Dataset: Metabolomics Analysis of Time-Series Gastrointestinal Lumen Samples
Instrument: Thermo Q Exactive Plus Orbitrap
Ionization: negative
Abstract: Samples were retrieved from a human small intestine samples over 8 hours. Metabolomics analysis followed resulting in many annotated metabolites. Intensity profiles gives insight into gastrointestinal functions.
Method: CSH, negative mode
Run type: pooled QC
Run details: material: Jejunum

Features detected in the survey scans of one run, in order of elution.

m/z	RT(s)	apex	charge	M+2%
695.5617	183	5.0e5	1	-
254.9598	183	3.8e5	-	-
369.2994	183	3.0e5	-	-
316.1029	183	2.3e5	-	-
355.3206	183	2.2e5	-	-
418.9114	183	2.0e5	-	-
440.9473	183	1.1e5	-	-
293.1744	183	5.7e5	1	-
449.3103	183	4.5e5	-	-
244.0635	183	3.6e5	-	-
401.0841	183	3.4e5	-	-
304.2099	183	1.7e5	-	-
344.1341	183	1.6e5	-	-
383.1737	183	1.0e5	-	-
126.9996	184	6.6e5	-	-
223.0189	184	2.6e5	-	-
198.0580	184	2.4e5	-	-
298.1288	184	2.2e5	-	-
215.0811	184	9.3e4	-	-
212.0548	184	3.3e5	-	-
429.3204	184	3.0e5	-	-
148.1115	184	1.4e5	-	-
212.0202	185	9.6e5	-	-
215.0033	186	3.8e5	-	-
296.2663	186	2.4e5	-	-
220.0188	186	2.1e5	-	-
118.0282	186	1.7e5	-	-
287.9103	186	1.2e5	-	-
291.0065	186	1.1e5	-	-
210.9303	186	5.3e5	-	-
232.9781	186	2.9e5	-	-
211.2261	186	2.0e5	-	-
292.9448	186	1.5e5	-	-
209.9331	186	1.2e5	-	-
364.8878	186	1.0e5	-	-
142.9773	186	1.0e5	-	-
482.3312	186	9.9e4	-	-
286.9108	187	5.9e5	-	-
923.5033	187	5.5e5	1	-
173.9560	187	3.2e5	1	34
234.9196	187	3.0e5	-	-
292.8903	187	2.8e5	-	-
156.9418	187	2.6e5	-	-
945.4855	187	1.9e5	-	-
142.0394	187	1.1e5	-	-
116.0238	187	9.2e4	-	-
288.9077	187	3.2e5	-	-
758.5020	187	2.9e5	1	-
233.9229	187	2.5e5	-	-
262.0199	187	1.6e5	-	-
213.0180	187	1.3e5	-	-
157.0854	187	1.1e5	-	-
445.2200	188	4.0e5	1	42
469.2642	188	3.8e5	1	-
394.2613	188	2.1e5	-	-
409.2431	188	1.6e5	-	-
268.9003	188	1.2e5	-	-
399.3466	188	1.1e5	-	-
116.9269	188	1.3e5	-	-
305.0219	188	1.2e5	-	-
381.2272	189	6.7e5	1	-
212.0516	189	2.4e5	-	-
155.9453	189	2.4e5	-	-
310.9009	189	2.1e5	-	-
429.3205	189	2.0e5	-	-
213.0212	189	1.5e5	-	-
417.2040	189	8.0e5	1	36
709.5220	189	1.1e5	-	-
212.0958	190	2.3e5	-	-
159.9740	190	1.3e5	-	-
440.2842	190	9.8e4	-	-
491.3574	190	5.6e5	-	-
449.3107	190	5.0e5	1	-
378.2745	190	4.5e5	-	-
427.2327	190	3.2e5	-	-
332.2693	190	2.1e5	-	-
298.1287	190	1.9e5	-	-
482.3316	190	1.6e5	-	-
213.1356	190	1.4e5	-	-
336.9085	190	1.4e5	-	-
445.3523	190	1.4e5	-	-
434.3364	190	1.2e5	-	-
300.9108	190	1.0e5	-	-
443.2996	190	8.7e5	1	-
487.3065	190	4.7e5	-	-
358.1496	190	4.6e5	-	-
419.3180	190	4.2e5	1	-
393.2827	190	3.5e5	1	-
502.3261	190	3.0e5	-	-
708.5188	190	2.0e5	-	-
197.0473	190	1.8e5	-	-
344.1341	190	1.7e5	-	-
507.3740	190	1.7e5	-	-
227.2005	190	1.3e5	-	-
316.1028	190	1.2e5	-	-
500.3258	191	3.4e5	-	-
448.2722	191	2.7e5	-	-
156.0109	191	8.1e5	-	-
729.6229	191	5.5e5	-	-
205.1583	191	3.4e5	-	-
212.0137	192	9.5e5	-	-
140.9997	192	9.9e5	-	-
687.5766	192	8.5e5	1	-
139.0054	192	8.5e5	-	-
481.3288	192	8.3e5	-	-
319.2395	192	7.3e5	-	-
341.2215	192	6.1e5	-	-
325.1830	192	5.8e5	-	-
582.3991	192	3.6e5	-	-
725.5733	192	3.5e5	-	-
493.3355	192	2.5e5	-	-
483.3258	192	2.2e5	-	-
421.2975	193	8.3e5	-	-
293.1747	193	8.2e5	-	-
347.2758	193	3.2e5	-	-
383.2421	193	9.1e5	-	-
641.5700	193	1.0e6	-	-
728.5446	193	4.6e5	-	-
212.0546	194	3.5e5	-	-
383.3153	194	1.7e5	-	-
212.9262	195	2.4e5	-	-
211.2264	195	2.1e5	-	-
482.3314	195	1.5e5	-	-
784.5175	195	3.5e5	-	-
734.5020	195	1.3e5	-	-
760.5171	196	9.9e5	1	-
210.9303	196	5.2e5	-	-
295.2630	196	3.1e5	-	-
762.5325	196	5.8e5	1	-
137.0258	196	2.9e5	-	-
332.2693	196	2.1e5	-	-
213.1323	196	1.3e5	-	-
441.2790	196	1.1e5	-	-
215.0809	196	9.6e4	-	-
220.0189	197	1.6e5	-	-
269.2479	197	1.5e5	-	-
118.0281	197	1.4e5	-	-
473.2841	197	4.6e5	-	-
469.2640	197	4.3e5	-	-
394.2624	197	2.2e5	-	-
459.2694	197	2.1e5	-	-
393.2610	197	1.5e5	-	-
483.2434	197	8.6e5	1	30
619.5658	197	3.3e5	-	-
494.3292	197	3.0e5	-	-
409.2584	197	3.0e5	-	-
214.0647	197	1.5e5	-	-
345.2555	197	1.5e5	-	-
355.2844	197	1.5e5	-	-
213.1354	197	1.3e5	-	-
710.5347	198	8.5e5	1	-
734.5347	198	6.8e5	1	-
443.3362	198	4.2e5	-	-
297.2789	198	3.2e5	-	-
419.2922	198	2.2e5	-	-
684.5195	198	1.9e5	-	-
304.2110	198	1.1e5	-	-
212.0583	198	6.6e5	-	-
712.5494	198	3.6e5	-	-
403.3049	199	8.7e5	1	-
832.5385	199	2.3e5	-	-
202.9860	200	2.1e5	-	-
409.2433	200	1.8e5	-	-
445.2199	200	4.9e5	1	-
469.2099	200	1.2e5	-	-
137.0257	201	1.9e5	-	-
292.9448	201	1.6e5	-	-
214.0647	201	1.5e5	-	-
246.9800	201	1.2e5	-	-
736.4906	201	4.9e5	1	-
443.3361	202	4.6e5	1	-
374.8931	202	1.5e5	-	-
299.0050	202	1.5e5	-	-
215.0812	202	1.1e5	-	-
297.1517	202	9.4e4	-	-
792.5382	203	1.7e5	-	-
419.2921	203	1.4e5	-	-
760.5171	203	8.1e5	1	-
211.2247	203	2.3e5	-	-
358.9449	203	1.3e5	-	-
287.9104	203	1.2e5	-	-
226.0897	203	1.1e5	-	-
293.8903	203	9.5e4	-	-
297.2787	203	6.6e5	1	-
137.0258	203	2.2e5	-	-
116.9269	203	1.4e5	-	-
335.2942	204	1.7e5	-	-
212.0991	204	1.4e5	-	-
213.0201	205	1.5e5	-	-
383.3516	205	3.6e5	1	-
199.1691	206	1.2e5	-	-
470.2669	206	1.1e5	-	-
254.9599	207	2.4e5	-	-
711.5387	207	1.8e5	-	-
264.0157	207	9.8e4	-	-
421.3077	207	4.2e5	-	-
736.5176	207	3.9e5	1	-
423.3047	207	1.4e5	-	-
569.4042	207	1.3e5	-	-
218.0052	207	1.2e5	-	-
215.0809	207	9.9e4	-	-
156.9417	208	2.5e5	-	-
431.3360	208	2.1e5	-	-
382.9139	208	1.1e5	-	-
232.9782	208	3.1e5	-	-
396.9292	208	1.8e5	-	-
310.9010	209	2.5e5	-	-
116.9708	209	1.7e5	-	-
300.9110	209	1.3e5	-	-
156.9958	209	1.1e5	-	-
212.0549	209	4.6e5	-	-
381.3360	209	2.1e5	-	-
393.2826	209	2.0e5	-	-
379.2813	209	1.7e5	-	-
214.0645	209	1.6e5	-	-
316.1028	209	1.4e5	-	-
742.5069	209	1.3e5	-	-
284.9894	209	1.1e5	-	-
395.2616	209	1.0e5	-	-
126.9996	210	7.2e5	-	-
449.3108	210	3.7e5	-	-
492.3606	210	1.8e5	-	-
507.3733	210	1.4e5	-	-
176.9478	210	3.7e5	-	-
137.0258	210	2.4e5	-	-
496.8885	210	9.9e4	-	-
116.0238	211	1.2e5	-	-
686.5349	211	1.7e5	-	-
336.9086	211	1.2e5	-	-
736.5177	211	6.7e5	1	-
370.8673	211	1.3e5	-	-
364.8878	211	1.0e5	-	-
119.0234	212	9.3e4	-	-
694.4647	213	5.2e5	1	-
440.2836	213	1.2e5	-	-
465.3243	213	1.1e5	-	-
297.1520	213	9.6e4	-	-
387.0247	213	9.4e4	-	-
431.3361	213	6.4e5	1	-
173.9560	213	3.1e5	1	-
407.2922	213	2.2e5	-	-
409.2893	213	1.4e5	-	-
768.5217	214	2.8e5	1	-
483.3262	214	2.3e5	1	-
397.3307	214	3.4e5	-	-
373.0091	214	1.2e5	-	-
740.5125	215	7.2e5	-	-
236.9702	215	1.3e5	-	-
115.9190	215	9.9e4	-	-
323.2941	215	2.8e5	-	-
212.0515	215	2.0e5	-	-
208.9334	216	1.0e6	-	-
212.1343	216	4.9e5	-	-
304.2130	216	1.1e5	-	-
240.9444	216	9.8e4	-	-
686.5345	216	7.9e5	1	-
712.4908	216	3.0e5	1	-
370.2426	216	1.8e5	-	-
447.2169	217	1.9e5	-	-
820.5094	217	2.3e5	1	-
137.0258	217	1.9e5	-	-
297.9964	217	1.6e5	-	-
741.5151	217	1.6e5	-	-
648.3686	217	1.4e5	-	-
459.3253	217	1.1e5	-	-
401.3256	217	9.7e4	-	-
366.9922	218	1.1e5	-	-
140.9997	218	7.5e5	-	-
242.9843	218	9.8e4	-	-
339.3256	219	3.0e5	1	-
812.5191	219	2.0e5	1	-
292.9448	219	1.7e5	-	-
794.5539	220	3.8e5	1	-
583.3762	220	1.2e5	-	-
508.3476	220	1.1e5	-	-
780.5386	220	1.1e5	-	-
770.5100	220	9.5e4	-	-
139.0054	220	5.4e5	-	-
655.4201	220	1.0e5	-	-
633.4353	220	8.4e5	1	-
211.2263	220	2.6e5	-	-
209.9333	220	1.3e5	-	-
619.4200	220	1.2e5	-	-
142.9773	221	1.1e5	-	-
414.8858	222	1.6e5	-	-
213.1323	222	1.3e5	-	-
347.2945	222	1.4e5	-	-
769.5011	222	1.4e5	-	-
381.0081	222	9.7e4	-	-
744.5228	223	6.7e5	1	-
116.9708	223	1.4e5	-	-
336.9086	223	1.3e5	-	-
146.0231	223	9.5e4	-	-
212.0481	223	1.7e5	-	-
441.2791	223	1.2e5	-	-
445.3521	224	3.1e5	1	-
372.3024	224	2.9e5	-	-
492.3604	224	2.0e5	-	-
508.3475	224	1.2e5	-	-
404.8959	224	9.7e4	-	-
396.3468	224	4.3e5	1	-
276.9419	224	1.1e5	-	-
409.2895	224	1.0e5	-	-
796.5231	224	9.7e4	-	-
482.3314	224	2.2e5	-	-
213.1320	224	1.3e5	-	-
459.3253	225	2.1e5	1	-
344.9292	225	1.2e5	-	-
450.3132	225	9.6e4	-	-
137.0259	225	2.2e5	-	-
213.1349	225	1.4e5	-	-
215.0812	225	1.1e5	-	-
212.1268	226	7.9e5	-	-
379.2814	226	7.1e5	1	-
475.2999	226	6.5e5	1	-
369.2526	226	6.2e5	1	37
411.2724	226	4.4e5	-	-
357.2996	226	3.7e5	-	-
715.6072	226	3.0e5	-	-
155.9453	226	2.6e5	-	-
557.4554	226	2.2e5	-	-
395.2757	226	2.2e5	-	-
373.3108	226	1.8e5	-	-
507.3733	226	1.7e5	-	-
557.3028	226	1.4e5	-	-
469.2823	226	1.4e5	-	-
643.5681	227	7.0e5	1	-
623.5965	227	6.3e5	-	-
645.5781	227	4.9e5	-	-
496.3449	227	4.6e5	1	-
461.2846	227	3.4e5	-	-
757.6551	227	3.3e5	1	-
347.2711	227	2.5e5	-	-
118.0282	227	2.3e5	-	-
449.3280	227	1.6e5	-	-
791.5300	228	3.3e5	1	-
211.0660	229	9.6e4	-	-
218.9947	229	9.3e4	-	-
607.4200	231	2.0e5	-	-
561.4141	231	1.3e5	-	-
300.9112	231	9.5e4	-	-
137.0258	231	2.0e5	-	-
394.2615	231	1.5e5	-	-
143.0196	231	1.0e5	-	-
174.9522	231	9.7e5	-	-
316.1029	232	1.8e5	-	-
197.0472	232	1.7e5	-	-
175.9516	232	1.0e5	-	-
491.3576	232	8.6e5	1	-
393.2835	232	2.2e5	-	-
344.1343	232	2.0e5	-	-
171.1376	232	1.6e5	-	-
672.4132	232	1.3e5	-	-
358.1498	233	6.5e5	1	-
433.3337	233	5.9e5	1	-
449.3108	233	5.8e5	1	-
293.1746	233	5.0e5	1	-
211.2259	233	2.1e5	-	-
121.0278	233	1.5e5	-	-
227.2005	233	1.4e5	-	-
383.1736	233	1.1e5	-	-
256.0817	233	1.0e5	-	-
126.9996	233	8.2e5	-	-
419.3183	233	3.9e5	1	-
298.1289	233	2.4e5	-	-
226.0895	233	1.2e5	-	-
287.9103	233	1.0e5	-	-
269.0876	233	9.8e4	-	-
209.9334	234	1.4e5	-	-
213.1328	234	1.4e5	-	-
119.0234	234	1.1e5	-	-
609.3909	234	1.0e6	1	24
633.4354	234	3.5e5	1	-
116.9269	235	1.7e5	-	-
268.9003	235	1.2e5	-	-
290.9036	235	1.0e5	-	-
382.9138	235	1.1e5	-	-
286.9108	235	6.2e5	-	-
140.9996	236	7.3e5	-	-
234.9196	236	3.6e5	-	-
288.9076	236	3.3e5	-	-
297.9965	236	1.8e5	-	-
764.5485	236	1.6e5	-	-
196.0237	237	1.0e5	-	-
213.0190	237	1.5e5	-	-
142.9773	237	9.5e4	-	-
796.5239	237	2.3e5	1	-
212.0994	238	2.6e5	-	-
213.0882	238	1.5e5	-	-
913.5821	239	3.1e5	1	-
325.3103	239	1.5e5	-	-
915.5964	239	8.2e5	1	15
116.9708	239	1.8e5	-	-
212.1275	240	9.8e5	-	-
951.5735	240	5.8e5	1	62
135.0342	240	2.3e5	-	-
720.5224	241	2.1e5	1	-
358.9936	241	1.1e5	-	-
745.5014	241	4.0e5	1	-
599.4060	241	2.2e5	-	-
